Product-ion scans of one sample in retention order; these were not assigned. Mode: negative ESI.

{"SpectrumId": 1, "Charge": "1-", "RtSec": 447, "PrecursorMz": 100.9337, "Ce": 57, "peak_list": [[99.926,100],[99.946,2],[100.926,5],[100.934,4]]}

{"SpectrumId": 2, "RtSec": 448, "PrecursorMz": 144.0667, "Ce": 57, "peak_list": [[99.926,23],[115.896,2],[115.921,100],[116.929,5]]}

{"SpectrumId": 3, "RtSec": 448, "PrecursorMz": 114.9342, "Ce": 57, "peak_list": [[64.005,3],[64.086,3],[97.931,67],[98.024,7],[99.926,44],[114.934,100]]}

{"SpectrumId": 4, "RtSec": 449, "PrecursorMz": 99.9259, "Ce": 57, "peak_list": [[99.926,100],[99.948,1]]}

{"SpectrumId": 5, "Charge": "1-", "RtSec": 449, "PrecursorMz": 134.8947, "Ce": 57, "peak_list": [[99.926,19],[100.926,1],[134.895,100]]}

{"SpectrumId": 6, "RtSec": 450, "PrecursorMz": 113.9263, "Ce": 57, "peak_list": [[97.931,100],[113.926,25]]}

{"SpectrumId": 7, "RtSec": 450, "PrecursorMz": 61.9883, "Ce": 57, "peak_list": [[61.988,100]]}

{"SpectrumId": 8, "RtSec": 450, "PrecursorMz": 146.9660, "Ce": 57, "peak_list": [[61.008,5],[61.988,100],[87.925,6],[90.934,8],[102.949,12],[103.921,5],[117.919,23],[123.946,17]]}

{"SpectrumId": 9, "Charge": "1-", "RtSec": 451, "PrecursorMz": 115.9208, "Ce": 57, "peak_list": [[73.030,8],[99.926,100],[115.920,25]]}

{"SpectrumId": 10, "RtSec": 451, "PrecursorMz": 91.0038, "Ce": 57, "peak_list": [[53.093,76],[63.784,100],[88.659,88]]}

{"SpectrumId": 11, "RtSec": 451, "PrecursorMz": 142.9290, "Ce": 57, "peak_list": [[83.989,10],[97.931,22],[99.926,25],[113.926,100],[126.166,12]]}

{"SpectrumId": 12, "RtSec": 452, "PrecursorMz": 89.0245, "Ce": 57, "peak_list": [[71.378,18],[89.025,100]]}

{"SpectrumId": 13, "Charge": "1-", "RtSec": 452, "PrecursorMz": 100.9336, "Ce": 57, "peak_list": [[98.904,18],[100.934,100]]}

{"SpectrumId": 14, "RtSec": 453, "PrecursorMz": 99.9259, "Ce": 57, "peak_list": [[99.905,1],[99.926,100]]}

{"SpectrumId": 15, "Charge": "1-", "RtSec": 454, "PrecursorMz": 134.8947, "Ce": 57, "peak_list": [[99.926,22],[100.926,1],[104.913,1],[134.895,100]]}

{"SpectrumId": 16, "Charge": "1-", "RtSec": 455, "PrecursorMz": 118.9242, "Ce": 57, "peak_list": [[55.045,1],[61.988,2],[70.974,2],[99.926,10],[101.924,18],[101.931,3],[118.925,100]]}

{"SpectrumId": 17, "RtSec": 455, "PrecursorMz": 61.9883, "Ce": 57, "peak_list": [[61.988,100]]}

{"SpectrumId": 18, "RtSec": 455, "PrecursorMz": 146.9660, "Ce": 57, "peak_list": [[60.026,4],[61.988,100],[91.918,5],[102.949,4],[117.919,16],[123.946,6]]}

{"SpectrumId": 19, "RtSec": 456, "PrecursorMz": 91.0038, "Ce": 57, "peak_list": [[56.029,87],[57.060,96],[58.010,92],[58.040,77],[67.943,80],[71.026,100],[79.044,96],[81.041,83],[83.983,85]]}

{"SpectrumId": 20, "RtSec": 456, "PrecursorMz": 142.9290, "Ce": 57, "peak_list": [[113.926,100],[122.884,16]]}

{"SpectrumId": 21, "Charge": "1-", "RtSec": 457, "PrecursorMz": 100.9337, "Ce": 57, "peak_list": [[99.905,2],[99.926,100],[100.926,4],[100.934,3]]}

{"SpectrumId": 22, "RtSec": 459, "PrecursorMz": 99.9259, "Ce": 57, "peak_list": [[99.926,100]]}

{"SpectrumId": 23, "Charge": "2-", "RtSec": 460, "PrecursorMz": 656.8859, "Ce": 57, "peak_list": [[95.875,3],[112.986,100],[180.973,11],[248.961,57],[302.374,3],[316.948,45],[384.936,18],[452.923,6],[486.416,2],[910.729,3]]}

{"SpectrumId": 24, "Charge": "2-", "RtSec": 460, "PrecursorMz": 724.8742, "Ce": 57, "peak_list": [[112.986,100],[180.973,10],[248.960,36],[288.168,3],[316.948,54],[384.936,35],[452.922,15],[520.908,8],[588.898,3],[1018.311,3]]}

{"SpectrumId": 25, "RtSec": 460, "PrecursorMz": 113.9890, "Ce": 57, "peak_list": [[62.463,40],[65.433,37],[75.803,40],[85.737,52],[97.932,100]]}

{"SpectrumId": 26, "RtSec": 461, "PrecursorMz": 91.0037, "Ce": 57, "peak_list": [[83.993,100]]}

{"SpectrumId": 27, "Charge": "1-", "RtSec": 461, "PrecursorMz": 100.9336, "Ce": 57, "peak_list": [[99.905,1],[99.926,100],[100.926,4],[100.934,3]]}

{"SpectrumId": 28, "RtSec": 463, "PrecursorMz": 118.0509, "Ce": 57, "peak_list": [[72.009,14],[74.025,43],[74.033,36],[100.926,100]]}

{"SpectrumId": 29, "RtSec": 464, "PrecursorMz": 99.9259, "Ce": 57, "peak_list": [[59.924,1],[65.093,1],[99.926,100]]}

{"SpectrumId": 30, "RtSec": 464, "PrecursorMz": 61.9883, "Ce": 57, "peak_list": [[61.988,100]]}

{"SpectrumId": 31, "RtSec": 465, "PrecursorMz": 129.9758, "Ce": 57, "peak_list": [[61.988,72],[86.061,11],[88.040,5],[99.926,100],[100.926,6],[115.921,45],[116.921,3],[116.929,25]]}

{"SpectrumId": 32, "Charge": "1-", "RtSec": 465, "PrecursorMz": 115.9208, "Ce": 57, "peak_list": [[72.046,15],[73.030,30],[98.025,29],[99.926,100],[115.921,52]]}

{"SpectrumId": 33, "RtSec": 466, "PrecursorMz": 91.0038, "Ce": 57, "peak_list": [[84.862,100]]}

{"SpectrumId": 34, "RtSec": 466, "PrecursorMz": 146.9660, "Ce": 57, "peak_list": [[61.988,100],[87.926,3],[90.933,2],[102.949,5],[117.919,3],[123.946,5]]}

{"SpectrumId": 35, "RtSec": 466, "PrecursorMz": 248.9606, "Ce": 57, "peak_list": [[92.920,3],[106.352,3],[112.986,100],[180.973,3]]}

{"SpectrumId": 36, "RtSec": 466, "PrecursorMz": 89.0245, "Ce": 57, "peak_list": [[68.724,7],[89.024,100]]}

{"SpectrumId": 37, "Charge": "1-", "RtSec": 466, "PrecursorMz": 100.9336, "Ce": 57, "peak_list": [[99.926,100],[99.947,1],[100.926,5],[100.933,2]]}

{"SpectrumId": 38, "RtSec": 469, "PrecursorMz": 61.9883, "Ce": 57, "peak_list": [[61.988,100]]}

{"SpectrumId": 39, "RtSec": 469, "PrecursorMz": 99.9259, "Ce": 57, "peak_list": [[55.907,1],[99.926,100]]}

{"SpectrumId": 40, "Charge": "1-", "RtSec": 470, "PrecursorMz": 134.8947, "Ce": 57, "peak_list": [[64.032,3],[85.992,3],[99.926,23],[129.124,2],[134.895,100]]}

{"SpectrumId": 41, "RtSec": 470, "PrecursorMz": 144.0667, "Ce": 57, "peak_list": [[99.926,16],[115.921,100],[116.928,4],[144.066,5]]}

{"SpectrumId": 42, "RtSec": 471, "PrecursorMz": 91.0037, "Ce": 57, "peak_list": [[76.166,98],[86.114,100]]}

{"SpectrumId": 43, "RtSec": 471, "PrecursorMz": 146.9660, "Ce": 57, "peak_list": [[61.988,100],[102.949,4],[117.919,3],[123.946,3]]}

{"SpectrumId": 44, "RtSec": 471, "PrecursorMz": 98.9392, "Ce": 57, "peak_list": [[82.954,100]]}

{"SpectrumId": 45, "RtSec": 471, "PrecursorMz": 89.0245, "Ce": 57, "peak_list": [[69.255,13],[89.024,100]]}

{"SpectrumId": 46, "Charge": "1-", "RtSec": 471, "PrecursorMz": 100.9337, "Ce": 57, "peak_list": [[99.905,2],[99.926,100],[100.926,4],[100.934,1]]}

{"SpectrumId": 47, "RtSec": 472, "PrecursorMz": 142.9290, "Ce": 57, "peak_list": [[60.436,19],[67.652,16],[112.041,18],[113.927,100]]}

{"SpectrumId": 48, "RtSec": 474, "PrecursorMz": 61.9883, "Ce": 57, "peak_list": [[61.988,100]]}

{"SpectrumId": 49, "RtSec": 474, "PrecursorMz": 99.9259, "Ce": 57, "peak_list": [[99.903,1],[99.926,100]]}

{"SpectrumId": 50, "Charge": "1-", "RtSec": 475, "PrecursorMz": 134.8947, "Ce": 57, "peak_list": [[55.895,1],[99.926,22],[120.065,1],[123.966,1],[127.077,1],[134.895,100]]}

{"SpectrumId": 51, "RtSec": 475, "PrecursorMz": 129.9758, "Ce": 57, "peak_list": [[61.988,89],[86.061,14],[99.926,100],[115.921,37],[116.928,28]]}

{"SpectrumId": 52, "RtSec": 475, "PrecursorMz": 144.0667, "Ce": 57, "peak_list": [[99.926,16],[100.077,3],[115.921,100],[116.928,4],[144.066,4]]}

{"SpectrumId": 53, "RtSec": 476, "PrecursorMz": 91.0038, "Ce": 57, "peak_list": [[52.036,79],[53.943,76],[59.980,83],[60.886,91],[61.962,100],[62.016,77],[80.086,90]]}

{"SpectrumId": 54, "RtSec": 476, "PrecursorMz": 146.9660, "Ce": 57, "peak_list": [[61.988,100],[87.925,2],[102.949,4],[117.919,3],[123.946,4]]}

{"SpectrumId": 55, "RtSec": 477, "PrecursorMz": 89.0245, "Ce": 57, "peak_list": [[54.372,9],[89.024,100]]}

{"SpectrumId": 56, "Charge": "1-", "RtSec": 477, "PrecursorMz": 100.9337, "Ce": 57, "peak_list": [[99.903,1],[99.926,100],[100.926,5],[100.934,1]]}

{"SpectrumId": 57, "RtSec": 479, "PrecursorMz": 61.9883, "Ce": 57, "peak_list": [[61.988,100]]}

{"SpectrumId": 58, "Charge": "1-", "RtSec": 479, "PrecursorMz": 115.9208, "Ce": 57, "peak_list": [[72.046,9],[73.030,9],[98.025,20],[99.926,100],[115.921,31]]}

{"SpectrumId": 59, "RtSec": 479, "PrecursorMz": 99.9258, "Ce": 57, "peak_list": [[99.906,1],[99.926,100]]}

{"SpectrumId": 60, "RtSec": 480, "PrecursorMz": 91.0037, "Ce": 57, "peak_list": [[63.084,100]]}

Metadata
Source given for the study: Eggerthella lenta
Instrument: Thermo Q Exactive HF hybrid Orbitrap
Sample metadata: material: Bacterial culture supernatant; chromatography: HILIC; ACQUITY UPLC BEH Amide (150 x 2.1mm,1.7um); strain: c; arg group: R; time point: TP3; time: 44
Data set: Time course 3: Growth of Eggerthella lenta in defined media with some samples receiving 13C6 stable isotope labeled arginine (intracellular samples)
